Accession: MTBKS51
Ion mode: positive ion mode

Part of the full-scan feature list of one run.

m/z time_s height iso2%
701.672 1056 9.1e1 -
430.343 1056 8.4e1 -
402.302 1056 7.9e1 -
776.235 1057 1.7e2 -
645.617 1057 1.5e2 -
415.308 1057 1.2e2 -
710.634 1057 1.2e2 -
778.232 1057 1.0e2 -
663.480 1057 9.4e1 -
533.368 1057 8.4e1 -
1098.986 1057 6.7e1 -
1090.950 1057 6.3e1 -
1078.946 1057 6.0e1 -
665.670 1057 1.4e2 -
542.568 1057 1.2e2 -
444.355 1057 9.7e1 -
733.551 1057 8.9e1 -
217.111 1057 8.1e1 -
749.543 1057 6.7e1 -
1070.950 1057 6.6e1 -
998.873 1057 6.4e1 -
416.318 1057 6.1e1 -
457.460 1057 5.7e1 -
690.690 1058 1.9e2 -
440.362 1058 1.8e2 -
446.364 1058 1.4e2 -
693.695 1058 7.6e1 -
357.269 1058 1.7e2 -
666.560 1058 1.2e2 -
665.681 1058 1.2e2 -
533.377 1058 1.0e2 -
667.697 1058 8.3e1 -
557.475 1059 2.0e2 -
583.595 1059 1.9e2 -
357.267 1059 1.7e2 -
413.393 1059 8.0e1 -
747.565 1059 7.7e1 -
707.488 1059 5.8e1 -
483.469 1059 1.8e2 -
641.565 1059 1.8e2 -
